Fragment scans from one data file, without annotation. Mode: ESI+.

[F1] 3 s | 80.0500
strong (>30%): 80.0497
weak (<5%): 53.0394

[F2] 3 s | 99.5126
strong (>30%): 88.0046
medium (5-30%): 57.9354 71.0499 77.9994 78.9991 81.0705 89.0020 97.0098
weak (<5%): 55.0548 57.0344 72.0452 79.0550 79.9975 83.0135 87.0046 98.0071

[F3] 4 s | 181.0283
strong (>30%): 98.9756 116.9855
medium (5-30%): 116.9719 134.9968 140.9666 157.9801 158.9757 163.0169 181.0282
weak (<5%): 56.9655 89.0598 107.0704 116.9651 121.9664 139.9706 140.0013 140.9522 158.0114

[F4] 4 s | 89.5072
strong (>30%): 72.0453
medium (5-30%): 72.0814
weak (<5%): 56.9651 73.0482 77.9994 87.0046

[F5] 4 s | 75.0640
strong (>30%): 74.0604
medium (5-30%): 75.0639
weak (<5%): 74.0967

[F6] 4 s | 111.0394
strong (>30%): 78.9992 88.0046
medium (5-30%): 77.9994 89.0020 97.0096
weak (<5%): 69.0704 79.9975 87.0044

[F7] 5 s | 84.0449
strong (>30%): 84.0453
medium (5-30%): 55.0548 56.0499

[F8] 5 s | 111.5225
strong (>30%): 78.9991 88.0046
medium (5-30%): 79.9975 89.0020 97.0097
weak (<5%): 69.0704 70.9421 70.9581 98.0081

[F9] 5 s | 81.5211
strong (>30%): 79.0549
medium (5-30%): 53.0394 56.9655 71.0295
weak (<5%): 62.0247 65.0390 66.0472

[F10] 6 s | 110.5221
strong (>30%): 77.9994 87.0046 88.0045
medium (5-30%): 78.9992
weak (<5%): 68.9940 69.0704 72.9377 97.0107

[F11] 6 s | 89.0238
strong (>30%): 72.0452
medium (5-30%): 77.9994 87.0045 89.0236
weak (<5%): 70.0657 72.0816 72.9376

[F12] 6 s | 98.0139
strong (>30%): 77.9994 87.0046
medium (5-30%): 56.9655 72.9377 86.0069
weak (<5%): 77.0019 81.0704 90.9479

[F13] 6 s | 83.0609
strong (>30%): 55.0548 56.0500 62.0241 71.0294 83.0607

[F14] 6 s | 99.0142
strong (>30%): 77.9994 87.0046
medium (5-30%): 72.9377 88.0046
weak (<5%): 68.9940 78.9999 81.0704 90.9479

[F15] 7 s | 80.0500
strong (>30%): 80.0497
weak (<5%): 53.0394 61.0289

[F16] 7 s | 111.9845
strong (>30%): 70.9421 70.9582 79.9975 88.0046 89.0021
medium (5-30%): 55.9348 78.9992 88.9687 97.0100 98.0071
weak (<5%): 69.0704 71.9410 90.0010

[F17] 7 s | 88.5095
strong (>30%): 72.0452
medium (5-30%): 70.0657 72.9377 77.9995 87.0047
weak (<5%): 55.0548 77.0019

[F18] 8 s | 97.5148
strong (>30%): 77.9995 87.0047
medium (5-30%): 72.9377 77.0019 86.0070
weak (<5%): 56.9656 79.0550 90.9479

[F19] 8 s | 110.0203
strong (>30%): 77.9995 87.0047
weak (<5%): 68.9940 72.9377 88.0046

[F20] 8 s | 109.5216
strong (>30%): 77.9994 87.0045
weak (<5%): 68.9940 72.9377 77.0019 86.0068

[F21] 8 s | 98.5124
strong (>30%): 77.9993 87.0045
medium (5-30%): 72.9375
weak (<5%): 90.9488

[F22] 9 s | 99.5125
strong (>30%): 77.9994 87.0046 88.0045
medium (5-30%): 72.9376 78.9991 81.0704 89.0020 90.9480 97.0096
weak (<5%): 55.9353 57.9355 68.9940 71.0500 74.9379 79.9975

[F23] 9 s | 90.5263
strong (>30%): 56.9655 72.0813 72.9376 77.9994 87.0045
medium (5-30%): 55.9353 70.0129 72.0452 73.0482 79.0187 88.0042
weak (<5%): 65.0390 70.0657 71.9298 73.0421 73.0850 73.9382 78.9992

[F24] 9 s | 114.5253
strong (>30%): 72.9377
medium (5-30%): 90.9479

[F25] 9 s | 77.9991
strong (>30%): 61.0291 63.9982
medium (5-30%): 51.0233 56.9651 64.7618 72.9377

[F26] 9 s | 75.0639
strong (>30%): 74.0604
medium (5-30%): 75.0639
weak (<5%): 74.0966

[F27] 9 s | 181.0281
strong (>30%): 98.9756 116.9855 140.9522
medium (5-30%): 116.9719 126.9728 134.9967 140.9666 158.9757 163.0169 181.0282
weak (<5%): 67.9353 89.0605 107.0703 113.9632 139.9871 140.0013 146.9749 157.9801

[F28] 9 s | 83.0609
strong (>30%): 55.0548 56.0503 71.0300 83.0605
medium (5-30%): 62.0247

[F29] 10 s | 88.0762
strong (>30%): 72.0452 88.0764
medium (5-30%): 70.0657 77.0019 86.0071
weak (<5%): 55.0548 60.0450 65.9931 70.9421 70.9588 71.0133

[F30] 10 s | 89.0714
strong (>30%): 72.0452 77.9994 87.0046
medium (5-30%): 72.9377 89.0714
weak (<5%): 55.9353 70.9427 72.0814 77.0019 86.0070

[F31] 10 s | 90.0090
strong (>30%): 72.0451 72.9376 77.9994 87.0045
medium (5-30%): 56.9656 72.0812
weak (<5%): 52.9144 55.9348 70.0657 73.0482 88.0055

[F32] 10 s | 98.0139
strong (>30%): 77.9993 87.0044
medium (5-30%): 72.9375 77.0016 86.0069
weak (<5%): 90.9488

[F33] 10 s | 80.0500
strong (>30%): 80.0497
weak (<5%): 53.0394 61.0290

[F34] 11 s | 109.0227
strong (>30%): 77.9996 87.0048
medium (5-30%): 77.0013 86.0073
weak (<5%): 67.0549 72.9377

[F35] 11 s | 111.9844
strong (>30%): 70.9420 70.9581 78.9991 79.9974 88.0045 89.0020
medium (5-30%): 55.9352 71.9410 88.9687 97.0097 98.0070
weak (<5%): 69.0704 90.0010 98.9618 111.9847

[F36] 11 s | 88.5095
strong (>30%): 72.0453 77.9995
medium (5-30%): 72.9377 77.0019 86.0070 87.0045
weak (<5%): 55.9348 70.0657 70.9427 70.9581 71.9410 74.9985 75.0229

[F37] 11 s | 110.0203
strong (>30%): 77.9995 87.0047
medium (5-30%): 88.0047
weak (<5%): 68.9940 72.9377

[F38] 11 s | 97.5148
strong (>30%): 77.9995 87.0047
medium (5-30%): 72.9377 77.0019 86.0062
weak (<5%): 55.9348 56.9651 63.0541 70.9652 90.9479

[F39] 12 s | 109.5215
strong (>30%): 77.9995 87.0047
medium (5-30%): 77.0019 86.0071
weak (<5%): 72.9377

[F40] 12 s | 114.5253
strong (>30%): 72.9377
medium (5-30%): 90.9479

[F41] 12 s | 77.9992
strong (>30%): 61.0291 63.9982
medium (5-30%): 56.9656 57.4131

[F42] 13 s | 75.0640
strong (>30%): 75.0639
weak (<5%): 58.0292

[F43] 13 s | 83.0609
strong (>30%): 55.0547 56.0500 83.0608
medium (5-30%): 62.0247 71.0294

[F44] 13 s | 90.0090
strong (>30%): 72.0453 72.9378 77.9995 87.0047
medium (5-30%): 55.9348 56.9651 72.0815
weak (<5%): 67.0243 68.9940

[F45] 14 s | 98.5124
strong (>30%): 77.9996 87.0048
medium (5-30%): 72.9376
weak (<5%): 68.9940 78.9992 88.0046 90.9479

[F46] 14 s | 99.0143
strong (>30%): 77.9994 87.0046
medium (5-30%): 72.9377 88.0045
weak (<5%): 78.9999 90.9479

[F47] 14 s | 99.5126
strong (>30%): 77.9995 87.0046 88.0046
medium (5-30%): 72.9376 78.9991 81.0702 89.0021 90.9480 97.0097
weak (<5%): 55.9348 57.9355 68.9940 71.0500 79.9975

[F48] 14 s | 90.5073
strong (>30%): 72.0813 72.9376 77.9994 87.0045
medium (5-30%): 55.9351 56.9655 70.0134 72.0452 73.0481 88.0045
weak (<5%): 65.0396 68.9940 70.0657 71.9305 73.9382 78.9992 79.0188

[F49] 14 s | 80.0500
strong (>30%): 80.0497
weak (<5%): 53.0394 61.0289

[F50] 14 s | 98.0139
strong (>30%): 77.9993 87.0044
medium (5-30%): 72.9375 77.0016
weak (<5%): 86.0070 90.9479

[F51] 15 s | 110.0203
strong (>30%): 77.9996 87.0048
medium (5-30%): 88.0049
weak (<5%): 72.9377

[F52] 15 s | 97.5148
strong (>30%): 77.9994 87.0046
medium (5-30%): 72.9374 77.0018 86.0070
weak (<5%): 68.9946 96.0092

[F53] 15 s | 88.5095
strong (>30%): 72.0452 77.9994
medium (5-30%): 72.9377 86.0070 87.0047
weak (<5%): 55.0548 55.9348 70.0657 70.9421 70.9588 77.0019 85.9942

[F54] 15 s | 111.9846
strong (>30%): 70.9421 70.9582 79.9975 88.0046 89.0021
medium (5-30%): 55.9349 78.9992 88.9687 97.0095 98.0073
weak (<5%): 69.0704 71.9410 88.9525 90.0010 111.9847

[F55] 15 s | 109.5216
strong (>30%): 77.9994 87.0046
medium (5-30%): 77.0019
weak (<5%): 68.9940 72.9377 86.0071

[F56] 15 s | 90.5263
strong (>30%): 72.0814 72.9377 77.9994 87.0046
medium (5-30%): 55.9351 56.9656 72.0453 73.0481 88.0044
weak (<5%): 65.0390 70.0135 70.0657 73.9382 79.0188

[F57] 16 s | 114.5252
strong (>30%): 72.9377
medium (5-30%): 90.9480

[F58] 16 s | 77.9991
strong (>30%): 61.0290
medium (5-30%): 56.9651 61.0110 63.9982 69.0901 72.9377

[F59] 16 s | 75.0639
strong (>30%): 74.0604
medium (5-30%): 75.0639
weak (<5%): 74.0967

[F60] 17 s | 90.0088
strong (>30%): 72.0453 72.9377 77.9995 87.0046
medium (5-30%): 55.9348 72.0815
weak (<5%): 56.9656 73.0482

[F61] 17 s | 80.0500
strong (>30%): 80.0497
weak (<5%): 53.0394

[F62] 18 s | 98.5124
strong (>30%): 77.9996 87.0048
medium (5-30%): 68.9940 72.9377
weak (<5%): 88.0046 90.9479

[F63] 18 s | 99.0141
strong (>30%): 77.9996 87.0048
medium (5-30%): 72.9378 88.0048
weak (<5%): 78.9992 90.9479

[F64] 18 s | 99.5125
strong (>30%): 77.9994 87.0046 88.0046
medium (5-30%): 72.9377 78.9992 79.9975 81.0705 89.0020 90.9477 97.0097
weak (<5%): 57.9355 71.0500 79.0550 83.0127

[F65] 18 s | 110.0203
strong (>30%): 77.9996 87.0048
medium (5-30%): 88.0046
weak (<5%): 68.9940 72.9377 78.9992

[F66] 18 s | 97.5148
strong (>30%): 77.9992 87.0043
medium (5-30%): 72.9373 77.0017 86.0068
weak (<5%): 90.9479

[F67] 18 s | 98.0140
strong (>30%): 77.9995 87.0047
medium (5-30%): 72.9376
weak (<5%): 68.9940 77.0012 86.0070 90.9479

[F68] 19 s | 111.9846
strong (>30%): 70.9427 70.9587 79.9974 88.0045 89.0020
medium (5-30%): 55.9353 78.9991 97.0097 98.0081
weak (<5%): 71.9410 88.9525 88.9687 90.0010

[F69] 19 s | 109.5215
strong (>30%): 77.9995 87.0047
weak (<5%): 68.9940 72.9377 77.0020 86.0070

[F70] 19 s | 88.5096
strong (>30%): 72.0453
medium (5-30%): 72.9377 77.9995 87.0048
weak (<5%): 55.9353 70.0657 70.9581 77.0019 86.0070

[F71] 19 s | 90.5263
strong (>30%): 56.9655 72.0813 72.9376 77.9994 87.0046
medium (5-30%): 55.9352 70.0136 72.0452 73.0481 79.0188 88.0045
weak (<5%): 65.0396 68.9940 70.0657 71.9298 73.0850 73.9382 78.9992

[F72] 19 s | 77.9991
strong (>30%): 61.0289 63.9982
medium (5-30%): 53.0394 56.9656 58.9528 66.6909 72.9377

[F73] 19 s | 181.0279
strong (>30%): 98.9756 116.9869 140.9522
medium (5-30%): 116.9719 126.9727 134.9967 140.9665 158.9757 163.0192 181.0282
weak (<5%): 67.9352 89.0606 113.9645 128.9633 139.9871 140.0013 146.9751 157.9800

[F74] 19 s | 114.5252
strong (>30%): 72.9376
medium (5-30%): 90.9478

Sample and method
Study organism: Rattus norvegicus
Acquired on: Thermo Q Exactive HF-X Orbitrap
Method: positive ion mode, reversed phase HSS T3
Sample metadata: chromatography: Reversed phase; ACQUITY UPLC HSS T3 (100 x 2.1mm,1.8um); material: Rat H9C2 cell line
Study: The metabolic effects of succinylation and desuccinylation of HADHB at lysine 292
